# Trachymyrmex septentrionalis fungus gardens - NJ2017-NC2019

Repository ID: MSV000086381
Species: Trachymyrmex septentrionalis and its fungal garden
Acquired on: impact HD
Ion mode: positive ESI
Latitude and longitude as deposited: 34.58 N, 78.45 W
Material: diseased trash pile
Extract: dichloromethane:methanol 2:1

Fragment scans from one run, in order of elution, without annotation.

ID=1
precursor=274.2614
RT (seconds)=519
274.2617 100; 256.2499 15; 254.2351 14; 88.0456 12; 106.0584 8; 230.2356 6;
257.2608 6; 212.2195 5; 255.2350 5
END

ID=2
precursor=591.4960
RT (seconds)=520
591.4955 100; 589.4272 6; 533.2550 3; 588.5569 3; 589.5153 3; 310.3053 2;
283.2515 2; 588.4954 2; 221.1013 2; 123.0146 2
END

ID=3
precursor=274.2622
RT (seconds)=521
274.2605 100; 256.2516 16; 254.2319 13; 212.2209 7; 70.0332 6; 88.0450 5;
128.0383 4
END

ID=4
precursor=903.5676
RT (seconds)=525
903.5687 100; 606.2842 50; 520.2448 45; 886.5630 35; 885.5593 21; 521.2450 20;
575.2654 18; 607.2894 17; 460.2230 14; 661.3079 13
END

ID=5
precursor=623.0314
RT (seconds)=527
540.0042 100; 623.0314 80; 477.9836 37; 455.9828 21; 558.0135 21; 393.9640 19;
415.9670 15; 475.9886 14; 351.9525 11; 331.9467 10
END

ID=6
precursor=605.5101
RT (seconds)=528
605.5097 100; 602.5073 4; 603.3174 4; 603.4915 3; 603.4169 3; 179.0489 2;
296.3212 2; 602.5538 2; 293.1288 2; 121.0369 2
END

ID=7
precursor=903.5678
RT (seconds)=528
903.5685 100; 520.2432 45; 606.2827 35; 886.5636 27; 885.5586 24; 575.2644 23;
661.3032 21; 607.2861 18; 519.2348 16; 492.2528 15
END

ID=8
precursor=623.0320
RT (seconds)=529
540.0040 100; 623.0290 97; 477.9852 40; 558.0162 35; 475.9897 21; 455.9839 20;
393.9623 20; 413.9713 14; 415.9655 13; 541.0045 11
END

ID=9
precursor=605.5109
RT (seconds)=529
605.5133 100; 603.5043 6; 310.2271 5; 602.5187 4; 603.4042 3; 603.5710 3;
603.3120 3; 437.1920 3; 210.0934 2; 193.0642 2
END

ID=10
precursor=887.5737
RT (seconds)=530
887.5718 100; 591.2625 9; 885.5556 6; 593.2742 6; 592.2687 6; 575.2616 3;
609.2737 3; 828.5564 3; 610.2766 2; 515.2450 2
END

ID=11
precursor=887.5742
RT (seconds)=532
887.5737 100; 591.2595 4; 885.5561 4; 575.2641 4; 609.2745 4; 827.5588 3;
592.2642 3; 593.2712 3; 828.5527 2; 576.2676 2
END

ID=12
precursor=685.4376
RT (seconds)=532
685.4376 100; 682.5677 28; 282.2668 12; 666.6400 12; 683.5760 7; 300.2780 5;
667.6440 3; 681.5648 3; 355.0613 3; 359.0158 3
END

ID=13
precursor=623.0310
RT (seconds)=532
623.0333 100; 540.0033 95; 477.9854 36; 558.0176 28; 393.9644 24; 415.9667 18;
475.9873 16; 413.9707 13; 455.9836 13; 541.0129 11
END

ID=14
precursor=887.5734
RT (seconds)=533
887.5732 100; 591.2616 6; 885.5526 4; 593.2732 3; 827.5551 3; 609.2694 3;
575.2651 3; 592.2687 2; 594.2796 2; 869.5579 1
END

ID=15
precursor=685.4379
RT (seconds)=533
685.4373 100; 682.5672 26; 282.2693 13; 683.5739 11; 264.2552 11; 666.6426 8;
667.6527 6; 359.0223 5; 681.5656 5; 300.2800 5
END

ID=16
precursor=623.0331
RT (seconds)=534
623.0345 100; 540.0045 97; 477.9869 36; 393.9649 23; 455.9792 22; 475.9900 22;
558.0178 20; 331.9462 17; 413.9751 13; 541.0030 10
END

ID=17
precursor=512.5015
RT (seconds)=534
256.2498 100; 512.5015 78; 283.2514 70; 284.2537 22; 257.2502 14; 228.2161 8;
510.4383 7; 311.2820 7; 123.0160 7; 102.0635 6
END

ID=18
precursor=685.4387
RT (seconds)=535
685.4384 100; 682.5707 22; 282.2675 16; 666.6382 8; 683.5709 6; 264.2553 5;
681.5707 4; 300.2782 3; 683.6272 3; 283.2682 3
END

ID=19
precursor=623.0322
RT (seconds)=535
623.0287 100; 540.0038 73; 477.9858 23; 558.0137 22; 455.9822 16; 475.9921 14;
393.9633 13; 413.9725 8; 415.9627 7; 291.9284 6
END

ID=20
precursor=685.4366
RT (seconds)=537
685.4385 100; 282.2663 13; 682.5810 10; 683.5683 8; 264.2567 5; 667.6420 4;
666.6418 3; 319.2093 3; 283.2657 3; 300.2777 3
END

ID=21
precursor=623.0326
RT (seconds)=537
623.0310 100; 540.0065 89; 477.9841 33; 558.0138 25; 475.9901 19; 393.9657 16;
455.9832 16; 415.9694 12; 413.9718 11; 331.9428 11
END

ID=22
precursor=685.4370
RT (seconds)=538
685.4368 100; 282.2668 13; 682.5636 6; 683.5753 6; 300.2773 6; 683.6284 5;
666.6447 5; 667.6422 4; 264.2571 4; 648.6315 3
END

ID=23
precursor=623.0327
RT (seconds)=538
623.0329 100; 540.0055 80; 558.0148 30; 477.9852 29; 475.9893 18; 393.9672 16;
413.9728 14; 455.9866 14; 415.9652 12; 331.9434 11
END

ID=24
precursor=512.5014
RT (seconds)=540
256.2500 100; 283.2519 99; 512.5018 89; 284.2539 28; 257.2549 14; 228.2175 11;
510.4920 10; 274.2602 7; 237.0954 5; 509.4887 5
END

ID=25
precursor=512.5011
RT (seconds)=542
256.2497 100; 283.2518 85; 512.5022 83; 284.2555 16; 257.2577 16; 311.2816 9;
102.0634 7; 274.2605 7; 510.2899 7; 510.4755 6
END

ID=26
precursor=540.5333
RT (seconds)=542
540.5358 100; 311.2835 85; 256.2499 80; 283.2505 45; 284.2833 26; 257.2522 21;
537.4829 19; 285.2847 18; 312.2850 11; 537.6108 10
END

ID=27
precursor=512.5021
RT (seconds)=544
256.2496 100; 283.2517 81; 512.5022 77; 284.2547 22; 257.2522 16; 274.2611 12;
311.2859 9; 510.4294 6; 102.0638 6; 510.5451 5
END

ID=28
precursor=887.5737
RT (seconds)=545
887.5730 100; 575.2644 14; 885.5572 7; 515.2419 6; 576.2678 5; 827.5520 4;
593.2753 2; 828.5538 2; 516.2419 2; 473.2301 2
END

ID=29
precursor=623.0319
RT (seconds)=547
623.0322 100; 540.0049 89; 558.0154 30; 477.9853 26; 393.9648 23; 475.9915 20;
455.9826 16; 413.9701 15; 331.9443 13; 415.9657 11
END

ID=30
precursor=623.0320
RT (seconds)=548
623.0309 100; 540.0034 91; 477.9853 34; 558.0162 33; 393.9643 16; 413.9708 16;
475.9889 15; 415.9662 15; 541.0088 14; 455.9812 11
END
